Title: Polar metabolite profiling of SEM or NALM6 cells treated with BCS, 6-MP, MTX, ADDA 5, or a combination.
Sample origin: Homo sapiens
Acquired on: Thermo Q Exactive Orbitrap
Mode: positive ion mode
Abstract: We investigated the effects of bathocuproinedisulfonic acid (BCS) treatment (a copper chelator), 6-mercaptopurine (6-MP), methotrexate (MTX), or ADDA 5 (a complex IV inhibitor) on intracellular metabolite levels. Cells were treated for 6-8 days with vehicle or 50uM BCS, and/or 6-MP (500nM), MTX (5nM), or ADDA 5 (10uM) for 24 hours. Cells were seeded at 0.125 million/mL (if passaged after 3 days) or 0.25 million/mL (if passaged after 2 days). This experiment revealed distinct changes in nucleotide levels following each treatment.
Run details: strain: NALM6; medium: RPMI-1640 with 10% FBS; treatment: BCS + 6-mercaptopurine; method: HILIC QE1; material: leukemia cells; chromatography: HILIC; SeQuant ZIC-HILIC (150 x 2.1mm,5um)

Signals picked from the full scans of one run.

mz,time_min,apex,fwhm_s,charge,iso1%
154.061,3.00,3.9e5,21,-,-
322.139,3.00,3.8e5,14,-,-
316.042,3.00,2.9e5,29,-,-
194.044,3.00,2.5e5,18,-,-
356.108,3.00,2.3e5,8,-,-
309.126,3.00,1.9e5,11,-,-
258.073,3.02,8.2e5,33,-,-
200.055,3.02,6.5e5,14,-,-
474.009,3.02,5.9e5,22,-,-
878.876,3.02,5.6e5,16,-,-
482.905,3.02,5.6e5,14,-,-
846.903,3.02,5.1e5,29,-,-
157.035,3.02,4.0e5,6,-,-
245.113,3.02,4.0e5,11,-,-
268.092,3.02,3.9e5,37,-,-
226.082,3.02,3.8e5,13,-,-
80.020,3.02,3.5e5,14,-,-
314.134,3.02,3.4e5,32,-,-
308.123,3.02,3.2e5,46,-,-
395.127,3.02,2.6e5,27,-,-
246.097,3.02,2.1e5,14,-,-
396.140,3.02,2.0e5,26,-,-
126.066,3.05,3.1e5,24,-,-
120.047,3.05,2.7e5,10,-,-
189.065,3.05,2.5e5,13,-,-
353.116,3.08,9.6e5,24,-,-
184.108,3.08,9.3e5,14,-,-
196.079,3.08,9.3e5,18,-,-
257.112,3.08,8.5e5,46,-,-
594.041,3.08,7.5e5,18,-,-
253.081,3.08,6.8e5,19,-,-
315.118,3.08,6.5e5,21,-,-
460.041,3.08,6.3e5,16,-,-
150.055,3.08,5.1e5,19,-,-
232.154,3.08,4.1e5,11,-,-
149.082,3.08,3.5e5,62,-,-
446.010,3.08,3.3e5,13,-,-
396.198,3.08,3.2e5,56,-,-
365.091,3.08,2.9e5,40,-,-
342.101,3.08,2.7e5,27,-,-
267.083,3.08,2.7e5,43,-,-
256.129,3.08,2.7e5,22,-,-
274.091,3.08,2.5e5,24,-,-
254.084,3.08,2.3e5,13,-,-
296.087,3.08,2.3e5,21,-,-
445.176,3.08,2.1e5,11,-,-
307.092,3.08,2.0e5,27,-,-
790.621,3.08,1.5e5,27,-,-
153.077,3.10,9.2e5,43,-,-
139.074,3.10,6.3e5,22,-,-
369.092,3.10,5.5e5,11,-,-
216.086,3.10,5.1e5,18,-,-
166.104,3.10,5.0e5,6,-,-
563.053,3.10,4.8e5,18,-,-
124.050,3.10,4.6e5,14,-,-
99.055,3.10,4.6e5,17,-,-
491.104,3.10,3.9e5,49,-,-
334.113,3.10,3.5e5,21,-,-
244.081,3.10,3.3e5,19,-,-
184.084,3.10,3.0e5,16,-,-
192.086,3.10,2.8e5,10,-,-
350.157,3.10,2.6e5,57,-,-
342.129,3.10,2.5e5,21,-,-
362.157,3.10,2.5e5,29,-,-
228.086,3.10,2.3e5,30,-,-
283.078,3.10,2.3e5,38,-,-
525.099,3.10,2.0e5,17,-,-
750.541,3.10,2.0e5,21,-,-
117.102,3.10,2.0e5,71,-,-
202.180,3.10,1.9e5,25,-,-
246.060,3.13,7.6e5,35,-,-
72.068,3.13,7.5e5,14,-,-
137.082,3.13,2.9e5,64,-,-
99.068,3.13,1.8e5,24,-,-
161.082,3.13,1.5e5,21,-,-
185.081,3.16,8.3e5,19,-,-
162.102,3.16,7.6e5,27,-,-
324.118,3.16,5.1e5,18,-,-
440.055,3.16,3.3e5,8,-,-
317.097,3.16,3.0e5,37,-,-
166.088,3.16,3.0e5,17,-,-
354.129,3.16,2.3e5,17,-,-
344.097,3.16,2.2e5,16,-,-
187.071,3.16,2.1e5,8,-,-
181.060,3.16,2.1e5,46,-,-
252.097,3.16,2.0e5,48,-,-
178.108,3.18,2.8e5,44,-,-
196.119,3.18,2.7e5,48,-,-
102.091,3.18,2.2e5,18,-,-
115.050,3.18,2.1e5,46,-,-
198.087,3.18,2.1e5,16,-,-
136.021,3.18,1.8e5,146,-,-
159.076,3.18,1.6e5,43,-,-
257.062,3.21,9.0e5,37,-,-
329.097,3.21,8.6e5,25,-,-
211.088,3.21,6.9e5,11,-,-
193.077,3.21,5.8e5,13,-,-
289.065,3.21,4.8e5,11,-,-
154.073,3.21,4.3e5,16,-,-
119.060,3.21,4.2e5,24,-,-
207.074,3.21,3.7e5,10,-,-
197.063,3.21,3.6e5,8,-,-
167.074,3.21,2.9e5,8,-,-
368.108,3.21,2.3e5,29,-,-
298.139,3.21,2.2e5,10,-,-
117.066,3.21,2.1e5,22,-,-
293.076,3.21,1.9e5,38,-,-
152.016,3.21,1.7e5,22,-,-
108.068,3.21,1.7e5,17,-,-
82.052,3.24,8.8e5,13,-,-
185.159,3.24,3.4e5,14,-,-
135.080,3.24,1.7e5,48,-,-
163.097,3.26,7.7e5,8,-,-
99.074,3.26,7.6e5,30,-,-
112.050,3.26,6.3e5,51,-,-
185.099,3.29,9.3e5,16,-,-
209.055,3.29,1.8e5,65,-,-
260.084,3.29,1.5e5,30,-,-
200.103,3.31,5.3e5,14,-,-
434.101,3.31,4.6e5,10,-,-
164.082,3.31,4.1e5,110,-,-
187.099,3.31,3.7e5,16,-,-
270.096,3.31,3.4e5,27,-,-
215.138,3.31,3.2e5,17,-,-
185.074,3.31,2.5e5,14,-,-
263.069,3.31,2.5e5,13,-,-
150.068,3.31,2.1e5,24,-,-
148.087,3.31,2.1e5,8,-,-
236.066,3.31,1.8e5,16,-,-
113.107,3.31,1.6e5,16,-,-
747.607,3.31,1.5e5,10,-,-
126.055,3.34,8.0e5,32,-,-
215.066,3.34,6.9e5,35,-,-
229.118,3.34,6.3e5,16,-,-
285.107,3.34,6.2e5,33,-,-
107.060,3.34,5.5e5,21,-,-
266.065,3.34,5.3e5,22,-,-
290.086,3.34,4.9e5,16,-,-
841.949,3.34,4.3e5,21,-,-
299.123,3.34,3.8e5,27,-,-
403.118,3.34,3.3e5,24,-,-
242.113,3.34,3.1e5,19,-,-
122.060,3.34,2.9e5,14,-,-
108.044,3.34,2.8e5,14,-,-
202.108,3.34,2.7e5,29,-,-
241.064,3.34,1.9e5,21,-,-
595.043,3.34,1.9e5,10,-,-
75.100,3.34,1.4e5,8,-,-
271.103,3.34,1.4e5,16,-,-
816.930,3.37,6.7e5,70,1,29
166.107,3.37,5.4e5,14,-,-
115.039,3.37,4.9e5,16,-,-
128.070,3.37,4.4e5,19,-,-
254.077,3.37,4.3e5,14,-,-
227.048,3.37,3.2e5,70,-,-
337.048,3.37,3.0e5,16,-,-
149.064,3.37,2.0e5,19,-,-
477.107,3.37,2.0e5,32,-,-
744.552,3.37,1.8e5,30,-,-
246.097,3.37,1.7e5,8,-,-
191.081,3.37,1.4e5,17,-,-
139.123,3.39,2.6e5,25,-,-
233.113,3.39,1.8e5,67,-,-
152.070,3.42,6.5e5,16,-,-
257.088,3.42,5.5e5,37,-,-
357.092,3.42,4.0e5,22,-,-
446.003,3.42,2.8e5,14,-,-
166.108,3.42,2.7e5,29,-,-
228.232,3.42,2.1e5,16,-,-
166.154,3.42,2.1e5,21,-,-
247.128,3.42,1.5e5,10,-,-
370.124,3.42,1.5e5,52,-,-
386.119,3.42,1.4e5,10,-,-
153.077,3.45,8.7e5,8,-,-
284.069,3.45,8.4e5,24,-,-
112.087,3.45,2.9e5,17,-,-
166.040,3.45,2.0e5,19,-,-
243.061,3.47,9.4e5,75,-,-
166.105,3.47,8.6e5,22,-,-
166.091,3.47,6.7e5,25,-,-
109.076,3.47,6.5e5,13,-,-
170.092,3.47,4.7e5,17,-,-
226.118,3.47,4.6e5,19,-,-
446.010,3.47,4.2e5,17,-,-
114.068,3.47,3.4e5,13,-,-
97.076,3.47,2.7e5,21,-,-
147.055,3.47,1.4e5,10,-,-
252.107,3.47,1.3e5,13,-,-
188.091,3.50,7.4e5,35,-,-
172.079,3.50,3.8e5,19,-,-
367.059,3.50,3.7e5,59,-,-
449.968,3.50,3.1e5,32,-,-
411.944,3.50,1.7e5,30,-,-
179.063,3.50,1.7e5,81,-,-
210.087,3.50,1.2e5,19,-,-
124.039,3.50,1.2e5,6,-,-
455.032,3.53,2.9e5,65,-,-
359.054,3.53,2.1e5,17,-,-
362.973,3.53,2.0e5,13,-,-
365.996,3.53,1.8e5,22,-,-
